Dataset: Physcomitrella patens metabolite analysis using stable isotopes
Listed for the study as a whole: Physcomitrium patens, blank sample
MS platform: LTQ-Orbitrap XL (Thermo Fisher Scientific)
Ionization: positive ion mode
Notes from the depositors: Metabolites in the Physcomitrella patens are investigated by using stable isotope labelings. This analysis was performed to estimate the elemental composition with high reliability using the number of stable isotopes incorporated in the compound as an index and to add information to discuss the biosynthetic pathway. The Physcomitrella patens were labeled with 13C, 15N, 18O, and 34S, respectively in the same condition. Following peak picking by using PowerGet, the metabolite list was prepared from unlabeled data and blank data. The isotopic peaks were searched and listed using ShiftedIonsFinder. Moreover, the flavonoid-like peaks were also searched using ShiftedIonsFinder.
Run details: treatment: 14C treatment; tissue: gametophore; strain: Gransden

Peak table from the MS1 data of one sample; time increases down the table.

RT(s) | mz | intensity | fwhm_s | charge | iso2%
3074 | 695.455 | 5.5e4 | 13 | - | -
3074 | 667.177 | 4.4e4 | 302 | - | -
3074 | 532.399 | 4.4e4 | 13 | - | -
3074 | 696.459 | 4.3e4 | 13 | - | -
3074 | 484.447 | 3.8e4 | 13 | - | -
3074 | 530.392 | 3.5e4 | 10 | - | -
3074 | 692.445 | 3.5e4 | 10 | - | -
3074 | 533.402 | 3.5e4 | 13 | - | -
3076 | 816.547 | 6.0e4 | 25 | 1 | -
3076 | 860.588 | 5.0e4 | 23 | 1 | -
3076 | 461.330 | 3.5e4 | 245 | - | -
3079 | 600.418 | 2.2e5 | 28 | - | -
3079 | 599.410 | 1.7e5 | 30 | - | -
3079 | 452.395 | 1.3e5 | 13 | 1 | -
3079 | 702.537 | 7.2e4 | 47 | 1 | -
3079 | 611.169 | 5.0e4 | 339 | - | -
3079 | 429.319 | 4.7e4 | 13 | - | -
3081 | 407.337 | 5.6e4 | 13 | 1 | -
3081 | 704.477 | 3.2e4 | 20 | - | -
3081 | 702.470 | 3.0e4 | 13 | - | -
3084 | 656.226 | 1.3e5 | 633 | - | -
3084 | 705.211 | 6.4e4 | 344 | 1 | -
3084 | 584.424 | 5.6e4 | 20 | 1 | -
3084 | 540.411 | 3.4e4 | 13 | - | -
3091 | 380.337 | 1.3e5 | 15 | 1 | -
3091 | 936.575 | 1.1e5 | 64 | 1 | -
3091 | 408.368 | 1.1e5 | 13 | 1 | -
3091 | 658.511 | 8.1e4 | 49 | 1 | -
3091 | 363.311 | 6.7e4 | 15 | - | -
3091 | 741.196 | 4.0e4 | 217 | - | -
3091 | 394.353 | 3.5e4 | 22 | - | -
3094 | 958.647 | 2.2e5 | 47 | - | -
3094 | 103.402 | 1.5e5 | 47 | - | -
3094 | 103.513 | 8.1e4 | 47 | - | -
3094 | 484.258 | 4.2e4 | 36 | 2 | -
3094 | 945.635 | 3.2e4 | 52 | 1 | -
3096 | 409.379 | 3.7e4 | 12 | - | -
3099 | 364.342 | 7.2e4 | 15 | 1 | -
3099 | 337.274 | 5.4e4 | 34 | 1 | -
3099 | 336.311 | 4.6e4 | 15 | - | -
3099 | 319.284 | 3.1e4 | 17 | - | -
3101 | 913.589 | 1.4e5 | 29 | 1 | 17
3101 | 959.650 | 1.2e5 | 47 | 1 | 9
3101 | 733.525 | 7.8e4 | 29 | 1 | 12
3101 | 619.426 | 6.3e4 | 12 | - | -
3101 | 997.658 | 5.5e4 | 29 | 1 | -
3101 | 630.510 | 4.2e4 | 29 | 1 | -
3101 | 622.436 | 4.0e4 | 12 | - | -
3104 | 614.485 | 9.2e4 | 52 | - | -
3104 | 571.472 | 8.7e4 | 29 | 1 | -
3104 | 620.429 | 6.2e4 | 12 | - | -
3104 | 618.423 | 6.0e4 | 14 | - | -
3104 | 944.632 | 5.4e4 | 52 | - | -
3104 | 951.545 | 5.3e4 | 54 | - | -
3104 | 984.645 | 4.7e4 | 36 | 1 | -
3104 | 1000.657 | 4.1e4 | 31 | 1 | -
3104 | 309.243 | 4.0e4 | 31 | 1 | -
3108 | 263.237 | 1.3e5 | 14 | 1 | -
3108 | 592.549 | 1.2e5 | 14 | 1 | -
3108 | 1192.846 | 6.4e4 | 14 | 1 | 33
3108 | 245.227 | 4.1e4 | 14 | - | -
3113 | 600.419 | 3.7e4 | 14 | - | -
3115 | 452.338 | 1.0e5 | 17 | 1 | -
3115 | 407.280 | 4.8e4 | 15 | 1 | -
3118 | 468.333 | 3.6e4 | 22 | - | -
3125 | 601.427 | 1.1e5 | 30 | - | -
3125 | 375.269 | 7.1e4 | 13 | - | -
3125 | 376.272 | 5.2e4 | 13 | - | -
3125 | 377.276 | 4.6e4 | 13 | - | -
3125 | 378.279 | 4.2e4 | 13 | - | -
3125 | 379.282 | 3.8e4 | 10 | - | -
3125 | 399.395 | 3.6e4 | 18 | - | -
3125 | 872.647 | 3.3e4 | 62 | - | -
3128 | 935.571 | 2.0e5 | 67 | - | -
3128 | 778.230 | 1.8e5 | 339 | 1 | -
3128 | 704.211 | 1.7e5 | 352 | - | -
3128 | 526.432 | 1.0e5 | 51 | 1 | -
3128 | 617.421 | 8.9e4 | 20 | - | -
3128 | 621.438 | 7.5e4 | 18 | - | -
3128 | 602.429 | 7.1e4 | 20 | 1 | -
3128 | 620.434 | 7.1e4 | 20 | - | -
3128 | 618.429 | 6.9e4 | 18 | - | -
3128 | 622.442 | 6.1e4 | 20 | - | -
3128 | 619.429 | 5.9e4 | 20 | - | -
3128 | 623.446 | 5.2e4 | 18 | - | -
3128 | 624.449 | 3.9e4 | 18 | - | -
3130 | 583.416 | 1.2e5 | 38 | 1 | 9
3133 | 570.458 | 9.6e4 | 77 | 1 | -
3133 | 760.558 | 6.1e4 | 53 | 1 | -
3135 | 904.601 | 3.2e4 | 28 | 1 | -
3138 | 397.293 | 3.2e4 | 10 | - | -
3140 | 280.264 | 1.2e5 | 15 | - | -
3140 | 393.279 | 7.3e4 | 13 | - | -
3140 | 395.286 | 6.4e4 | 13 | - | -
3140 | 394.283 | 6.3e4 | 15 | - | -
3140 | 396.290 | 4.7e4 | 15 | - | -
3140 | 774.574 | 4.6e4 | 109 | - | -
3143 | 444.406 | 1.3e5 | 36 | 1 | -
3143 | 482.406 | 8.1e4 | 77 | - | -
3143 | 643.588 | 4.6e4 | 152 | - | -
